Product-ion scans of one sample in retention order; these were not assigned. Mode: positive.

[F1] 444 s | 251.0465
233.1718:100;209.1887:26;123.1287:19;215.2168:18;191.2198:17;205.1716:13;193.1777:13;163.0428:11;177.1115:8;125.1013:7;121.1375:6;175.1178:5;207.1788:5;141.0893:4;159.0955:4;232.1765:4;223.2346:4;195.0707:4

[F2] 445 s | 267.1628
249.1461:100;169.0496:58;211.0830:30;225.2172:26;208.9515:25;123.0713:23;183.1387:22;221.2092:22;207.1631:18;203.1305:16;231.1996:14;151.1212:12;197.1439:11;193.1518:10;239.1482:9;189.1459:9;177.0874:9;179.1735:9

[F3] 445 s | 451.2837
151.0643:100;433.3100:94;273.1804:69;133.0851:43;244.9972:41;391.1818:38;123.1174:31;167.0904:29;423.3329:28;149.0244:21;398.7666:20;193.9241:20;104.9912:20;305.1377:19;424.8359:18;408.3527:18;218.8302:18

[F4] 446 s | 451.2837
433.2781:100;451.2869:47;391.1725:24;405.3923:18;434.2315:15;415.3151:13;410.1669:11;283.2174:11;393.2092:10;151.0886:8;363.2080:8;245.0197:7;395.1449:7;257.2625:7;273.1508:6;419.3521:6;392.1776:5;409.3508:5

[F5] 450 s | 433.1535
377.0936:100;335.1828:40;321.0388:33;279.1095:31;244.9890:11;215.1368:11;223.0219:10;271.1629:6

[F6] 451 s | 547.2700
529.4273:100;530.3884:66;491.2428:57;511.3087:18;528.5275:16;487.3944:16;489.2900:12;284.1042:10;459.5312:8;503.3139:7;490.3138:6;488.5776:6;486.7144:6;538.7729:5;512.3927:4;473.3291:4

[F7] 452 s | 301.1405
283.1649:100;90.0692:37;255.2001:29;245.2001:22;273.1964:19;269.3089:16;240.2418:16;259.2795:16;227.1939:13;241.2546:11;231.1440:11;265.2481:10;284.1978:10;243.1946:9;163.1770:7;268.2927:7;215.1780:7;217.2145:6

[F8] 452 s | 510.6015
192.0957:100;210.1285:73;163.1168:49;191.0897:40;193.1018:37;164.1229:31;162.1106:9;133.0840:5;134.0903:5

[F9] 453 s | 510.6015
210.1006:100;492.5949:66;192.0927:39;191.0846:17;193.0958:14;163.1073:13;211.0760:6;209.1732:6;490.6587:5;454.1259:4

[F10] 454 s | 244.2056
226.1431:100;227.0740:71;167.1785:48;209.1768:26;139.0602:16;185.1361:15;188.1475:13;125.0107:13;198.1879:11;216.0554:10;169.0086:10;199.2492:10;208.1094:9;156.0744:8;147.0073:8;163.1761:8;123.0714:7;202.1799:6

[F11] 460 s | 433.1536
377.0714:100;335.1755:44;415.2698:32;320.9738:28;279.1013:27;215.2133:10;271.2124:8;375.2231:8;416.3399:8;223.1081:8;245.0500:8;389.2900:7;424.8794:6;289.1332:6;275.1356:5;424.2457:5;373.2147:5;326.9295:4

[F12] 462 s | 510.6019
192.0957:100;210.1285:78;163.1168:51;191.0896:41;193.1018:38;164.1229:33;255.2319:11;162.1106:9;133.0840:6;134.0903:5

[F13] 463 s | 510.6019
210.1342:100;491.6626:41;192.0994:34;493.4169:29;191.1044:17;163.1124:14;193.0954:13;211.0875:6;209.1705:5

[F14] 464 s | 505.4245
447.3858:100;487.4512:30;488.3324:27;469.4033:7;445.3856:7;411.2920:6;459.7198:5

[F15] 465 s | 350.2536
171.1199:100;143.0887:16;115.0937:15;350.2541:9;218.1572:8;133.1044:7

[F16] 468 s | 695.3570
686.7188:100;656.9229:14;687.3799:13;638.8972:9;656.2631:6;613.3330:6;323.3327:6;663.3660:5;441.0833:5;443.1154:5;664.4211:5;633.3415:4;456.3610:4

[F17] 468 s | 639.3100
583.2486:100;527.1857:33;582.2463:28;526.1830:16;639.3118:15;394.0898:9;395.0914:7;393.0862:5

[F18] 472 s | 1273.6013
581.2423:100;525.1794:31;637.3062:25;393.0861:12;337.0226:4

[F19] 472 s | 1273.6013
637.3385:100;581.3104:37;525.2144:12

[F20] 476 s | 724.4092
638.4865:100;637.4327:42;707.5811:38;706.6029:20;699.0399:14;692.5532:12;667.3108:12;675.4323:12;520.5358:10;656.1191:9;635.3018:9;453.2158:8;674.5166:8;636.5320:8;444.4459:8;518.2177:7;575.0793:7;622.4404:7

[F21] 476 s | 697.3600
637.3290:100;659.3898:18;638.4188:13;688.3554:7;660.3127:6

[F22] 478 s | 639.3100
583.2485:100;527.1856:30;582.2462:22;526.1831:15;639.3115:14;394.0893:8;395.0914:6;393.0863:4

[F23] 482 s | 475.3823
192.0956:100;191.0896:95;209.1222:64;163.1167:47;162.1105:23;190.0834:8;429.3773:7;208.1159:6

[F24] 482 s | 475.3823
209.1017:100;457.3509:33;191.0745:25;192.0708:24;456.3763:20;429.3658:15;208.2032:14;428.3922:10;163.1148:6

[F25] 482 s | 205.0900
205.0862:100;159.1160:7;177.0910:7;163.1108:6;187.0752:5;163.0750:4;145.1017:4;177.1266:4;149.1333:4;135.1178:4;194.8047:3

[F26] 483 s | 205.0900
149.1220:100;187.1001:30;147.1055:12;163.0865:11;177.1718:7;135.1368:7;188.1460:6;123.1406:6

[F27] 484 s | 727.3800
669.3321:100;727.3848:37;613.2690:36;369.1824:8;557.2031:5

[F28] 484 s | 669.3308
369.1830:100;613.2698:81;557.2067:52;313.1204:33;669.3328:31;181.0262:21;283.1096:12;245.0940:8;501.1447:4;189.0313:4

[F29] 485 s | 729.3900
670.3351:100;671.3376:62;614.2734:36;615.2748:16;669.3318:16;613.2701:15;729.3992:14;369.1806:10;370.1876:8;558.2080:6

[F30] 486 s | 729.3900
670.4218:100;669.5800:21;671.3833:17

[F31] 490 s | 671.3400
614.2723:100;370.1859:98;615.2751:75;369.1827:68;558.2099:56;671.3378:42;371.1886:34;559.2126:34;181.0260:28;313.1200:25;314.1233:24;557.2068:14;283.1096:11;613.2673:11;284.1128:9;245.0935:7;315.1256:7;182.0295:6

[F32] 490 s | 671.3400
614.3472:100;615.2012:48;613.4589:14;558.2380:6;370.2017:5;369.2179:4

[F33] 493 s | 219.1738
203.1944:100;219.1708:82;149.1689:65;201.1710:50;159.1081:28;177.1885:27;121.1118:25;109.1339:17;191.0928:16;123.1070:11;173.1049:6;178.0060:6

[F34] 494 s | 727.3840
669.3315:100;613.2679:76;369.1826:38;557.2076:20;207.7533:8;314.2907:7;453.3667:7;238.0055:7;489.1254:6;393.4658:6;109.9067:6;283.2461:6;444.2296:6;276.9433:6;315.3599:5;185.9823:5

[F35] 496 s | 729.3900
670.4158:100;671.3829:66;669.4886:18

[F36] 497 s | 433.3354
205.1051:100;206.1112:97;163.1167:64;223.1379:63;373.3152:23;162.1106:19;191.1117:9;372.3090:6;204.0990:6;164.1007:4;134.0902:4;136.1059:4;192.0959:4

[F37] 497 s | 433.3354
223.1364:100;401.3065:61;400.3498:23;373.3115:15;415.3274:14;205.0961:14;206.1208:12;414.3537:9;372.3220:5

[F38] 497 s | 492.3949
433.2672:100;374.3213:67;465.0656:67;458.0283:67;237.8388:58;92.0592:53

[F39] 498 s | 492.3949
492.3898:100;433.4277:19;447.4500:17;473.4265:13;475.4395:11;474.5251:9;457.2746:8;434.3560:7;483.3754:5;476.3156:4;290.2186:4;281.1447:4;403.2047:3;437.5242:3;485.0525:3;441.0556:3;423.4264:2;413.4895:2

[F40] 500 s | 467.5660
167.0924:100;121.0869:54;120.0807:35

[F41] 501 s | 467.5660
167.0962:100;121.0748:22;120.0859:17;168.0856:4;448.6583:4

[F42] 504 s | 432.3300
222.1264:100;400.2896:66;414.3984:27;166.0899:21;205.1058:17;372.3308:16;399.3318:12;415.2147:10;204.0833:8;413.4404:6;120.0662:4

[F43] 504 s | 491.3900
371.1613:100;164.9215:70;392.2820:69;103.9686:66;390.4566:64;355.1483:46

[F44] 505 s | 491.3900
473.3478:100;431.0811:56;474.1839:44;433.2419:39;455.2884:36;474.9935:27;432.1648:24;371.1625:21;472.6729:18;445.1107:18;459.3075:15;435.0469:14;482.8498:14;447.1948:12;403.2849:12;448.0857:11;456.4981:10;476.0034:9

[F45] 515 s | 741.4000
522.3359:100;219.1743:82;683.3463:70;220.1777:50;521.3332:49;303.1663:27;170.0561:25;627.2831:20;309.2772:13;523.3386:12;304.1686:11;369.1807:9;184.0732:6;722.4932:5;659.2837:5;310.2835:5

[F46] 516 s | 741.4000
683.4080:100;522.3775:64;521.3971:36;219.1456:19;523.3249:15;723.5012:13;220.1892:12;303.1938:10;724.4994:8;722.6629:8;682.1899:6;709.4720:5;681.0433:5

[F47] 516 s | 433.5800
133.0832:100;133.1081:72;114.0662:4

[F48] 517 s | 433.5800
133.0832:100;414.6657:6;386.6956:4;223.1828:4

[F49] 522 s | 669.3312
369.1828:100;613.2693:94;557.2064:57;669.3322:40;313.1202:33;181.0262:19;283.1094:13;245.0940:8;501.1441:4

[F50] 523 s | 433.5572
133.0830:100;114.0661:4

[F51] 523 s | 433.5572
133.0171:100;415.4713:22

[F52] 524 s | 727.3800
669.4006:100;709.3937:33;671.4544:33;667.5485:22;668.6526:19;467.4115:16;427.2836:13;691.4824:12;710.5223:11;639.6582:9;597.3754:9;635.5553:9;637.4449:8;693.5999:8;615.4355:8;695.5057:8;683.2145:7;645.3381:7

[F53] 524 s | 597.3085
455.1357:100;164.9207:31;331.1285:25;219.1742:25;159.0820:22;195.0994:18;507.4873:15;241.9226:14;364.3221:14;165.0661:14;423.4885:14;340.6930:14;221.0208:13;276.0117:13;138.0511:13;209.1495:13;198.9845:12;153.8195:12

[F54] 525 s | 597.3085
579.3842:100;539.2537:51;537.2441:49;455.1929:48;578.4308:34;561.2622:27;536.4762:22;521.2902:16;387.1323:15;511.7552:15;580.2823:14;523.3228:12;467.3023:12;507.3532:12;538.3512:10;551.3307:10;588.0658:10;184.0448:10

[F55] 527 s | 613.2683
313.1200:100;557.2060:80;613.2690:36;369.1826:28;283.1093:13;501.1440:9;245.0938:9;181.0261:7;227.0467:5;189.0312:5

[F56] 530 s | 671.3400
615.2751:100;370.1859:88;614.2725:72;369.1828:59;671.3375:54;559.2122:48;558.2102:47;371.1886:44;181.0260:23;314.1231:23;313.1200:22;557.2061:11;283.1090:10;245.0938:8;315.1255:8;284.1126:7;613.2704:7;182.0294:6

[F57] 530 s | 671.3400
614.4278:100;615.2923:79;613.6344:18;558.2612:7;370.2083:6;559.2287:5;369.2233:5

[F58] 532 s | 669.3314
369.1827:100;613.2692:91;557.2061:54;669.3321:38;313.1201:31;181.0261:19;283.1094:12;245.0939:7;501.1436:4;383.1982:4

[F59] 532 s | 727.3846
669.3411:100;667.4226:49;727.3815:46;642.1674:20;709.2902:20;697.6269:11;629.1762:11;710.4220:10;687.3347:10;615.1743:9;607.3478:9;668.6086:9;539.3715:9;500.3224:9;633.6900:9;597.6718:8;499.2774:8;559.2954:8

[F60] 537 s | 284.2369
266.1201:100;267.2543:53;248.2905:21;199.9152:19;224.0147:17;249.2650:10;238.0683:10;124.0442:10;226.2090:10;227.2275:8;243.0909:7;252.2305:7;123.1100:6;178.1122:6;157.1442:5;214.1832:5;242.1536:5;169.1583:4

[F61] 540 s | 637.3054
581.2418:100;525.1795:40;393.0864:16;637.3006:12;337.0238:7;469.1174:5

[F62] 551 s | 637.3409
353.1877:100;637.3431:97;581.2844:92;525.2230:24;165.0312:13;297.1251:12;241.0627:7;525.1576:6;393.0865:4

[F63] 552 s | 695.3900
637.3420:100;695.3934:51;581.2791:17;353.1861:6

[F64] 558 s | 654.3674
637.4540:100;636.5602:17;596.4075:7;594.3923:7;569.1145:6;619.4317:5;618.3793:4

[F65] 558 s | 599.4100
133.0859:100;220.1777:41;543.1904:38;219.1742:37;177.1116:26;221.1793:17;313.1218:12;371.2287:8;123.0415:7;134.0892:7;255.1210:7;117.0903:7;223.0916:6;134.9298:6;571.8985:6;307.7118:6;369.1868:6;240.0414:6

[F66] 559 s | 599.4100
581.3518:100;582.3989:69;220.1947:23;219.2194:22;221.2010:13;539.1221:12;543.2444:11;541.2505:9

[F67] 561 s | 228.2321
102.1070:100;211.2145:98;210.0932:86;170.0938:76;130.0742:40;169.0301:36;158.1810:34;186.2341:22;193.2466:18;209.2301:17;85.1070:17;139.0278:11;141.8976:10;73.9746:9;185.0394:9;99.1010:7;134.0720:5

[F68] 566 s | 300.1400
283.1767:100;282.2635:42;258.8712:9;243.1105:9;241.0504:9;264.2721:8;283.8656:7;256.2438:6;254.2254:6;270.1667:5;242.2844:5;225.1756:4;229.8453:4

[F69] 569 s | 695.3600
637.3087:100;184.1582:83;677.5776:53;635.3256:50;676.9269:42;659.1620:35;656.9669:27;636.6817:27;650.8085:26;665.3398:26;457.0104:25;621.4953:23;610.1887:22;619.4871:22;663.4968:20;605.2407:20;365.0691:18;467.2064:18

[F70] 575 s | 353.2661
335.2543:100;293.1665:38;211.1963:31;295.1865:17;307.1273:17;265.0844:15;220.2321:13;219.2037:13;97.0859:13;173.1860:12;209.2406:12;116.0814:12;317.1956:11;143.1382:10;241.1827:10;221.2434:10;114.1097:9;177.0719:9

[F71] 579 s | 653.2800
597.2205:100;653.2806:68;369.1831:43;541.1579:37;447.1701:13;329.0975:10;409.0638:8;181.0262:5

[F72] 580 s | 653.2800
597.1807:100;369.1417:55;447.1166:15;541.1321:9

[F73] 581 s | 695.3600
637.3395:100;634.9050:53;677.2309:50;635.6864:40;678.2525:33;632.1142:26;651.1359:24;656.9580:24;565.2385:21;633.2313:21;610.2181:19;626.9539:18;184.0723:18;423.3519:16;676.4091:16;613.2323:15;659.1953:14;621.2567:13

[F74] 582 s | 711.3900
369.1824:100;447.1696:30;653.3350:12;621.3113:5

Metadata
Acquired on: LTQ Velos ETD
Method: LC-MS/MS lipidomics, positive mode
Run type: pooled QC
Project: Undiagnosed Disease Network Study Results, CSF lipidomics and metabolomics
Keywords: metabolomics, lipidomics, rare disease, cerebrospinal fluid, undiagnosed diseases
